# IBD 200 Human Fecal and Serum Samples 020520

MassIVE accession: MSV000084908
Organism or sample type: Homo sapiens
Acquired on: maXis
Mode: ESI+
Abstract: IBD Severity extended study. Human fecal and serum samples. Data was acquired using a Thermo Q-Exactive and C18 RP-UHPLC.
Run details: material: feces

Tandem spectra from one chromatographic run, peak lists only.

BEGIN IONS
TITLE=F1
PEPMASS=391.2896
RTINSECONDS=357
105.069 19
107.085 27
109.100 20
119.084 23
133.100 25
145.100 100
147.116 28
149.131 34
159.116 26
199.147 44
201.163 24
213.162 28
215.179 25
227.179 20
309.257 83
310.260 22
337.251 19
355.262 32
END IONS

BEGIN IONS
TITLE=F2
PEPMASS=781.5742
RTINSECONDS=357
145.098 2
261.183 2
299.202 2
309.258 29
310.258 10
319.241 2
337.249 18
338.253 5
355.262 64
356.266 16
357.263 2
373.273 100
374.277 23
375.276 5
391.283 62
392.287 20
393.295 2
413.266 2
END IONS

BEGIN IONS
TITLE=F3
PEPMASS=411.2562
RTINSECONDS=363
119.084 100
180.070 84
END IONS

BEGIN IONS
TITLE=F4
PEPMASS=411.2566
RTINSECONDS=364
107.082 43
119.084 100
139.004 43
END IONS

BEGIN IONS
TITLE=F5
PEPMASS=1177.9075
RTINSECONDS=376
205.107 3
339.271 9
357.278 72
357.384 3
358.284 19
359.280 4
375.289 35
376.296 12
393.305 8
563.217 3
750.584 4
767.550 3
767.598 8
768.586 8
785.591 100
786.598 46
787.594 15
788.603 4
END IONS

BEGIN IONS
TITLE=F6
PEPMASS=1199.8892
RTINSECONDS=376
263.148 3
357.277 3
415.279 100
416.282 19
417.283 3
433.292 13
685.737 3
807.576 97
808.577 47
809.585 14
812.528 3
END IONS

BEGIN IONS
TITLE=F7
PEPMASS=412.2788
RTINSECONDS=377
95.083 7
107.086 9
121.101 12
123.040 11
123.082 6
181.121 7
187.147 8
189.159 7
195.137 7
197.082 6
229.192 7
261.181 7
321.256 7
357.276 100
358.280 18
397.313 12
END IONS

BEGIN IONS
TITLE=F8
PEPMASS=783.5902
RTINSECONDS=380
163.148 5
223.087 6
229.191 5
337.252 8
339.265 7
355.264 33
356.272 10
357.277 100
358.283 17
373.272 20
374.275 7
375.284 7
749.389 5
END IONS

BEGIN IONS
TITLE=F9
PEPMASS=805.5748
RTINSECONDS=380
137.057 7
181.083 8
187.054 6
267.124 6
271.108 6
413.188 6
413.267 100
414.268 33
415.284 35
416.282 12
432.190 5
433.292 9
END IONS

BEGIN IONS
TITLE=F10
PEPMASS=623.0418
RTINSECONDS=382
248.980 6
269.938 5
289.943 6
331.954 8
333.945 5
351.960 11
393.970 20
394.970 5
413.975 18
415.973 15
455.985 21
457.982 9
475.993 16
477.989 41
478.988 6
540.006 100
541.008 12
558.014 40
END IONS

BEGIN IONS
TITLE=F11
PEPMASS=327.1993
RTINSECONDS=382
67.055 5
109.063 7
120.090 6
151.076 10
192.089 8
207.122 7
210.106 6
211.111 10
225.101 6
235.112 19
236.110 8
238.100 100
239.103 6
240.108 6
253.120 52
254.123 12
291.174 6
END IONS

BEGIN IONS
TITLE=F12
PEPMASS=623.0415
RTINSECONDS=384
287.949 4
289.941 5
290.926 6
331.951 9
351.959 5
353.952 5
393.970 12
413.975 13
415.973 11
455.989 20
457.984 5
475.993 18
477.988 39
478.988 4
540.006 100
541.006 11
558.018 29
623.032 91
END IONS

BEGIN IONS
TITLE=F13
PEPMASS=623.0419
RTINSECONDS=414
289.946 7
331.952 10
351.959 9
353.958 5
393.969 22
395.964 5
413.973 12
415.973 16
416.957 5
455.987 23
457.986 8
475.994 21
477.989 40
478.984 11
540.006 100
541.011 13
558.018 29
559.023 5
END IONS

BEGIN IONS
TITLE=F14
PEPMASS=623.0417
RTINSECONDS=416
289.940 6
331.950 8
351.962 5
353.960 5
354.941 4
393.968 13
413.980 9
415.971 13
455.983 15
457.982 8
475.994 19
477.987 22
478.987 4
540.005 100
541.006 11
558.017 24
END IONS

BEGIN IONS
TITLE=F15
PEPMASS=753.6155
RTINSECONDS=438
123.115 4
135.115 9
149.132 5
151.111 4
163.148 6
177.163 8
191.176 4
195.136 8
209.153 5
249.183 7
263.196 7
277.215 5
323.272 11
341.284 16
342.287 6
359.294 100
360.299 31
361.303 5
END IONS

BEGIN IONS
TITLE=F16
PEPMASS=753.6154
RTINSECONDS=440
137.133 6
149.135 6
169.122 5
177.163 6
195.136 10
209.148 6
217.195 6
219.174 5
231.211 5
245.189 5
245.225 7
249.183 6
263.196 6
323.271 9
341.283 16
342.289 8
359.293 100
360.300 16
END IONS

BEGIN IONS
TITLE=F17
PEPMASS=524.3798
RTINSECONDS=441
104.107 27
105.109 6
109.100 5
123.041 16
124.999 12
137.055 5
181.046 6
184.071 100
185.074 8
235.131 5
319.193 5
341.305 6
524.373 14
END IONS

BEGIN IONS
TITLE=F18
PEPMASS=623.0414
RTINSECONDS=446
291.938 4
311.948 5
329.957 5
331.952 9
351.962 8
393.970 12
413.977 12
415.969 12
455.985 13
457.987 5
475.993 20
477.989 34
540.006 100
541.009 18
542.009 4
558.014 32
559.015 5
END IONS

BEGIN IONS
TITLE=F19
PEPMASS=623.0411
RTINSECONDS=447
289.940 6
290.926 5
331.956 7
351.956 10
352.936 5
391.972 4
393.969 19
413.979 9
414.969 4
415.971 15
455.988 19
457.984 5
475.992 18
477.990 32
540.004 100
541.009 13
558.016 28
559.014 5
END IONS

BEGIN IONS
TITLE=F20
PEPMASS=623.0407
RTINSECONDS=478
331.953 5
353.956 5
373.963 4
393.975 8
413.973 9
415.972 10
455.988 15
457.989 5
475.992 14
477.988 29
478.989 7
540.006 77
541.009 7
558.018 30
559.025 4
623.033 100
END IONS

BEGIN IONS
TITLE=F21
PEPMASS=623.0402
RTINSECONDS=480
269.932 4
290.927 4
311.948 4
351.961 11
393.970 18
395.964 4
413.976 9
415.976 12
455.988 16
457.981 4
475.990 22
477.989 32
540.006 76
541.011 10
558.015 26
623.032 100
END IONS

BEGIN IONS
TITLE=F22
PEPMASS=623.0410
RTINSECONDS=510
289.940 5
331.956 8
332.961 4
351.954 6
352.942 4
353.953 6
393.969 15
413.977 13
415.969 8
455.986 13
457.985 6
475.992 10
477.988 31
478.993 7
540.004 83
541.006 7
558.014 29
623.033 100
END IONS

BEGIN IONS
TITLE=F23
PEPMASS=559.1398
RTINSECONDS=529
99.042 74
123.035 71
184.889 100
323.188 63
357.068 64
557.415 73
END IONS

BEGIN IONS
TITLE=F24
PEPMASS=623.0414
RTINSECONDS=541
269.931 5
289.942 5
331.954 8
333.951 6
351.952 11
393.969 20
413.977 18
415.970 14
455.989 19
456.987 5
457.981 10
475.993 18
477.988 29
540.006 100
541.006 15
558.014 28
559.014 7
602.023 6
END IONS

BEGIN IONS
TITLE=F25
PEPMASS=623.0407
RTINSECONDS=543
269.939 5
331.953 5
393.969 15
413.974 14
415.973 10
455.985 17
457.979 5
475.994 20
477.988 23
540.005 91
541.009 11
558.014 24
623.033 100
END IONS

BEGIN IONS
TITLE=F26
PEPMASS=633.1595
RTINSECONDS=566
64.978 35
123.042 100
124.043 41
137.053 41
139.111 42
151.071 62
158.962 47
165.086 37
177.085 49
181.030 39
197.070 58
198.083 40
200.956 42
226.949 82
293.143 47
295.120 37
311.871 39
355.070 43
END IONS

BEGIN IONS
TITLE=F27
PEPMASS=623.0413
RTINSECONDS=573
137.053 6
181.084 8
197.079 6
211.089 8
216.922 5
290.924 5
331.955 11
351.960 7
393.970 20
413.974 9
415.972 15
455.983 20
475.994 20
477.986 25
540.005 100
541.006 13
558.015 35
621.417 5
END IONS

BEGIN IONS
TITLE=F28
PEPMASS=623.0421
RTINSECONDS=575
123.042 7
137.054 7
291.938 7
331.951 11
354.941 7
373.965 7
393.972 15
413.973 16
415.968 15
455.987 11
457.987 9
475.993 23
477.990 43
540.005 100
541.002 13
558.016 25
602.023 7
621.320 6
END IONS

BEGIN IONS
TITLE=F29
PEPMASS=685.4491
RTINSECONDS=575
90.976 36
123.039 35
137.055 72
184.886 32
197.075 31
216.922 55
226.947 100
235.133 35
237.108 27
245.111 27
295.156 31
311.138 42
325.161 40
327.140 29
351.175 61
352.795 33
425.218 46
439.232 43
END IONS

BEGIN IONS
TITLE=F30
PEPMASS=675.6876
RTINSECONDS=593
95.085 3
97.100 6
111.116 6
123.116 4
128.105 3
135.118 3
149.134 5
153.125 3
170.149 3
200.950 3
212.198 3
268.261 4
282.279 5
303.304 15
321.315 15
322.317 5
338.340 100
339.343 16
END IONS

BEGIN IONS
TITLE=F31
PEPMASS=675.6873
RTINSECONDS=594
81.069 4
83.085 4
95.085 4
97.100 7
111.079 8
111.115 6
114.090 4
125.095 4
128.104 7
135.116 8
163.146 4
200.952 4
240.229 4
303.301 17
321.314 30
322.319 8
338.340 100
339.344 28
END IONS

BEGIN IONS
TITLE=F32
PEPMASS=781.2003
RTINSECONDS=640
132.986 33
158.960 47
165.095 28
181.080 46
193.083 32
200.951 59
211.093 33
216.918 39
226.950 100
237.106 34
321.205 47
339.181 29
351.181 29
367.174 31
379.182 33
383.164 32
420.884 33
440.142 31
END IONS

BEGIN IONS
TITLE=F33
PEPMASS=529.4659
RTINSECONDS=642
64.976 24
80.948 47
83.061 17
90.976 59
123.041 32
137.057 29
158.961 100
162.990 13
165.053 17
173.018 22
197.079 26
200.952 44
221.117 20
226.952 29
251.123 14
293.134 15
381.186 14
527.445 54
END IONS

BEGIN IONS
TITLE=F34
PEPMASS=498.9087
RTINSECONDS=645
83.060 16
90.976 27
123.040 25
137.057 14
158.964 42
177.087 11
181.081 20
193.083 10
197.080 16
209.081 10
226.950 100
237.108 20
251.125 14
279.153 13
295.147 11
309.163 16
311.143 10
497.240 24
END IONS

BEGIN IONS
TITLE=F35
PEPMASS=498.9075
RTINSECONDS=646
90.975 25
121.062 8
123.041 22
158.963 46
163.070 13
179.063 7
195.099 6
197.074 12
209.076 10
226.951 100
237.108 11
251.126 6
253.103 13
309.164 11
311.156 7
325.146 7
367.177 6
497.231 23
END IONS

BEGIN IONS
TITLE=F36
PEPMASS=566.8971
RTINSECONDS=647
123.041 16
137.057 10
158.963 12
181.082 19
209.078 11
209.878 7
216.922 14
226.950 100
235.092 7
237.109 7
249.108 8
294.942 7
295.149 9
339.144 9
362.920 13
441.207 9
565.252 6
565.296 16
END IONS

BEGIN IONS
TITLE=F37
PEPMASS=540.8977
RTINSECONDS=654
123.040 22
181.087 9
200.951 100
216.922 25
221.116 11
226.948 10
235.129 13
237.106 11
239.082 10
251.090 10
267.121 11
282.280 17
283.278 12
295.147 10
299.304 15
336.926 25
351.176 11
539.278 20
END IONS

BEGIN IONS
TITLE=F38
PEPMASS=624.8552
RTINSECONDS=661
90.976 4
158.963 4
181.085 3
195.098 4
200.948 2
216.922 5
218.917 3
226.949 14
237.107 2
415.973 2
455.989 4
475.992 2
477.991 4
540.008 9
541.008 3
558.010 4
622.027 100
623.026 15
END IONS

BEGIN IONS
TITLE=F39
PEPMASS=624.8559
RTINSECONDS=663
90.975 2
123.040 4
137.053 2
158.961 5
209.077 3
216.922 10
226.951 9
237.105 3
289.942 3
309.130 2
393.966 2
415.965 2
476.002 2
477.982 7
540.004 13
558.021 2
622.027 100
623.031 11
END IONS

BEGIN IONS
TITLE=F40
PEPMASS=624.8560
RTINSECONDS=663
90.976 3
123.039 2
158.963 4
200.950 2
216.921 6
226.949 12
237.110 2
293.140 2
295.153 3
393.970 2
456.001 2
477.997 4
540.000 7
541.004 3
558.022 5
622.027 100
623.030 15
623.329 2
END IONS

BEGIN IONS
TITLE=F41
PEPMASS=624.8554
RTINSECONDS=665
90.975 2
123.038 2
158.964 5
179.070 2
181.079 2
193.084 2
200.949 3
216.923 5
226.949 12
237.108 2
455.981 2
475.988 3
477.988 4
540.005 14
541.003 2
558.009 2
622.027 100
623.029 21
END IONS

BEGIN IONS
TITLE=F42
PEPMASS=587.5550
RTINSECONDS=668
80.947 50
90.976 51
123.040 46
135.004 29
158.961 54
181.083 39
190.921 43
195.104 41
200.953 95
216.922 100
225.074 30
226.949 62
237.110 73
251.084 25
253.105 29
323.140 48
585.288 32
585.489 51
END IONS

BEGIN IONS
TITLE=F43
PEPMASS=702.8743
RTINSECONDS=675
123.038 7
158.965 23
179.067 8
181.080 8
195.097 7
200.953 8
216.920 6
226.950 100
237.105 9
253.103 10
323.147 7
362.927 11
369.184 7
671.389 8
699.343 6
699.563 7
699.608 8
700.533 6
END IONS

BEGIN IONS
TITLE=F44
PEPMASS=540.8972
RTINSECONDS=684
123.041 10
163.070 6
181.082 20
195.097 9
200.950 100
216.923 13
217.078 7
218.919 8
226.951 8
237.107 16
295.155 15
311.144 6
336.923 28
351.179 9
367.168 5
404.918 7
538.268 7
539.283 15
END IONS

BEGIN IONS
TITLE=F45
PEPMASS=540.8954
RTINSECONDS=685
83.061 6
123.042 10
153.052 5
195.095 7
197.077 11
200.950 100
216.922 7
218.917 6
226.950 17
237.106 10
251.119 6
253.137 6
254.108 8
295.152 6
336.927 19
381.185 6
409.219 8
539.281 29
END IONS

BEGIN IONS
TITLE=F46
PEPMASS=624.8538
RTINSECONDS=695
80.947 2
90.975 3
123.041 2
158.963 12
216.920 8
218.917 3
226.949 15
237.108 3
331.951 2
352.898 2
393.969 6
413.974 3
475.987 4
477.989 6
540.003 14
558.017 3
622.027 100
623.032 16
END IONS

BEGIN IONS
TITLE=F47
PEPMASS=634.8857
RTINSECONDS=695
158.965 16
200.951 7
216.922 10
226.950 100
227.950 8
237.110 5
253.100 5
294.933 8
297.130 6
298.977 10
349.162 5
353.158 5
362.853 7
362.926 19
405.225 5
430.912 19
631.331 9
633.270 7
END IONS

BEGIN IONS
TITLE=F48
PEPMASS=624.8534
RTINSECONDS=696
90.976 3
123.040 5
158.964 4
163.074 2
200.952 4
211.098 2
216.921 9
218.921 3
226.949 12
307.150 2
455.984 2
475.991 3
477.984 2
540.005 5
541.004 2
558.011 2
622.027 100
623.029 25
END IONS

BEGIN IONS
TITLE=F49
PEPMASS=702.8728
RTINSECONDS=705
123.039 10
158.962 15
173.017 5
200.957 5
211.093 8
216.926 5
226.949 100
227.956 8
293.136 5
294.938 8
295.151 6
362.922 17
420.886 5
427.842 5
430.910 7
699.602 9
700.625 6
701.357 6
END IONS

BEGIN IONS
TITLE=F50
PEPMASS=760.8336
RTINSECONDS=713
90.975 11
117.999 6
123.041 8
158.963 9
163.000 7
197.076 8
200.950 8
216.920 37
218.917 10
226.950 100
267.114 6
269.132 8
351.176 7
352.893 28
354.886 8
362.924 11
420.885 16
488.876 7
END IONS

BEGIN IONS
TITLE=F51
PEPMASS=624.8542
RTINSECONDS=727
90.976 4
123.042 6
158.962 9
200.951 4
216.921 13
218.922 3
226.949 15
235.129 2
308.155 2
352.893 2
352.930 2
475.995 2
477.994 5
540.002 12
541.013 3
558.011 4
622.027 100
623.028 22
END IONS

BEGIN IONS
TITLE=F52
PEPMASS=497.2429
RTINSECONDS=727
90.976 54
122.068 5
123.038 6
123.078 6
137.056 8
145.021 5
152.151 5
158.963 100
165.058 8
179.069 10
209.076 10
226.949 44
235.124 5
237.104 14
249.110 7
251.121 5
295.151 6
311.146 7
END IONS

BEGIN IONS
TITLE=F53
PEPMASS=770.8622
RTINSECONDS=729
137.056 11
158.961 9
179.064 7
197.079 5
200.950 7
209.078 8
216.920 12
223.095 7
226.950 100
228.953 7
253.104 11
307.142 5
362.923 29
367.126 8
430.911 22
498.892 6
701.612 5
767.695 5
END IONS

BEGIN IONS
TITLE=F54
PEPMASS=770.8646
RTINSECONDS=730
90.975 10
123.039 13
158.963 12
181.081 6
187.046 4
193.083 8
197.079 7
200.950 5
209.080 5
218.916 8
226.951 100
294.939 11
298.971 6
323.145 5
325.158 6
362.924 27
369.192 5
430.912 13
END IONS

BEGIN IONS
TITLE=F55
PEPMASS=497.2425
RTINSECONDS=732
83.059 14
90.975 100
123.041 38
137.061 7
158.963 77
163.073 12
165.052 10
179.066 12
193.083 14
197.077 13
209.072 8
222.119 9
226.951 50
235.131 9
237.107 16
251.122 12
253.100 8
495.260 9
END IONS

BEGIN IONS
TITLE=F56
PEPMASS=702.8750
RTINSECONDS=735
90.974 6
123.042 6
158.963 18
179.068 5
195.096 4
200.953 18
209.077 4
216.916 5
226.950 100
227.951 6
235.124 4
237.106 5
249.110 4
253.106 4
283.119 4
294.947 5
362.929 11
699.618 11
END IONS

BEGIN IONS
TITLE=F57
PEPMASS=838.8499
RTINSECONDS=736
90.975 6
158.961 7
159.966 7
216.924 10
218.919 8
226.951 100
282.973 8
294.932 11
295.147 11
336.925 12
342.868 12
362.926 42
404.903 8
410.855 8
430.916 68
446.899 8
498.902 15
540.893 9
END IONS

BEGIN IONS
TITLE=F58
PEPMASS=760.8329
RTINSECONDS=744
137.057 11
158.962 16
202.986 7
209.076 7
216.921 35
218.921 24
226.951 100
251.126 7
255.120 12
294.936 9
336.930 7
352.896 35
354.890 9
362.922 23
420.884 22
422.877 10
430.909 14
488.868 7
END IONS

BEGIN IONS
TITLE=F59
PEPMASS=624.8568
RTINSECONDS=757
90.975 5
123.039 6
137.056 3
158.962 7
164.080 3
197.076 2
216.919 9
226.950 17
237.108 3
251.130 3
393.967 2
415.980 2
477.987 6
540.003 10
558.013 5
622.030 100
623.029 17
623.315 2
END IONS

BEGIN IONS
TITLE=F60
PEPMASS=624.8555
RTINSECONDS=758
90.977 2
123.039 4
158.963 6
193.086 2
200.953 3
216.921 9
218.920 5
226.950 16
253.099 2
295.118 2
455.983 2
475.993 3
477.987 4
540.004 10
558.025 2
621.956 2
622.027 100
623.035 16
END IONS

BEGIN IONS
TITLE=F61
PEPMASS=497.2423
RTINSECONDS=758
83.059 18
90.975 100
123.041 22
137.056 12
158.963 83
177.085 8
179.099 8
181.084 7
193.082 8
197.075 11
209.077 17
221.115 7
226.951 64
237.112 11
295.156 8
307.151 8
311.150 8
497.244 7
END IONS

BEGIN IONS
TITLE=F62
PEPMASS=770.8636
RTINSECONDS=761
123.043 7
124.047 6
158.964 17
181.081 10
216.921 11
226.950 100
237.112 7
253.136 6
271.018 5
281.130 5
293.144 5
294.937 6
300.983 5
323.141 5
352.896 10
362.922 29
430.917 20
767.714 5
END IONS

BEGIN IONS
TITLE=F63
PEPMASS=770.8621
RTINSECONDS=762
90.977 12
123.038 14
158.965 14
181.083 11
193.082 8
197.077 10
200.949 7
209.076 7
216.919 13
226.953 100
227.955 8
295.149 7
351.170 7
362.924 43
363.928 7
430.911 39
504.855 7
767.650 9
END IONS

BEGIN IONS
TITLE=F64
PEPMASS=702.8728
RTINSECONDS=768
90.976 10
158.963 24
179.067 4
209.114 5
216.921 8
226.951 100
227.951 5
231.053 5
243.942 6
253.109 6
287.086 4
294.941 13
309.165 5
362.924 23
365.187 5
378.915 7
430.916 8
699.644 4
END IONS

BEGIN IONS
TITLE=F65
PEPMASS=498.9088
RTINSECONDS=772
83.060 3
90.975 16
123.041 7
137.057 7
158.963 37
179.101 3
209.076 3
221.114 3
226.949 100
227.955 3
237.111 5
251.122 4
253.103 4
311.146 4
367.172 3
496.289 3
497.232 5
497.265 6
END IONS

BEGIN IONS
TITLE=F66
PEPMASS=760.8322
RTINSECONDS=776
90.977 9
158.962 34
159.038 7
195.098 10
197.081 8
200.953 8
211.092 8
216.921 59
226.950 100
284.912 9
336.922 7
352.898 43
354.896 11
362.925 13
420.882 23
421.895 7
422.879 8
430.920 12
END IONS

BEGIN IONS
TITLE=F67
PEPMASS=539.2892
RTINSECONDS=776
64.977 11
90.975 10
123.042 13
158.960 15
179.066 7
181.080 14
193.079 9
197.080 7
200.950 100
226.947 8
237.108 13
251.127 7
253.104 9
256.261 20
283.258 8
311.298 13
471.227 7
537.258 12
END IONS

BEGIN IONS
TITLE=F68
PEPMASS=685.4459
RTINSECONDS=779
90.976 53
123.040 54
137.061 22
158.965 19
179.106 14
181.078 17
193.090 14
197.078 23
209.076 21
216.922 100
218.919 36
226.950 99
269.135 20
276.872 14
323.189 14
383.188 14
385.179 14
683.638 30
END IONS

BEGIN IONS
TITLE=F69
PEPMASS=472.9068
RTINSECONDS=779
123.041 16
135.001 8
137.057 13
181.082 6
197.074 10
200.950 100
205.041 6
207.100 5
211.097 6
221.111 6
253.115 6
265.101 5
285.135 7
311.148 6
324.112 6
339.156 7
471.301 10
END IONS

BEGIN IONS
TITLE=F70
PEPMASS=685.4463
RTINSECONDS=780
80.952 11
90.975 44
108.053 10
123.039 22
158.962 21
162.998 11
200.951 17
206.900 10
216.921 100
218.918 21
226.951 72
251.093 12
253.105 13
325.159 13
367.172 10
420.888 11
683.340 14
683.628 12
END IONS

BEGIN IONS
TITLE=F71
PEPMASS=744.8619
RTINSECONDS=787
83.060 25
123.039 4
158.963 14
200.951 100
201.046 4
226.948 20
336.926 71
362.920 6
404.911 11
412.205 4
446.909 5
472.893 10
514.882 6
540.888 4
END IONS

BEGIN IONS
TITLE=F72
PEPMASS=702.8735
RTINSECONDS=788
90.975 7
158.963 13
200.950 2
226.950 100
227.950 2
239.126 1
294.936 5
362.923 17
430.912 8
END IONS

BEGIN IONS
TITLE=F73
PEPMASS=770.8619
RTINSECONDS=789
90.975 5
158.964 10
200.950 4
226.950 100
227.952 4
228.954 2
294.935 7
296.991 2
298.966 1
307.157 1
324.055 1
336.930 3
362.925 40
363.924 3
430.911 23
431.918 5
498.900 4
566.881 1
END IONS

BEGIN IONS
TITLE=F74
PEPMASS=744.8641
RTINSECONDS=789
83.059 24
90.976 7
123.041 5
158.964 10
200.950 29
226.950 44
336.925 100
337.923 5
362.936 5
404.912 58
430.915 5
472.900 99
473.900 8
540.889 33
582.878 7
604.152 5
608.883 14
742.674 6
END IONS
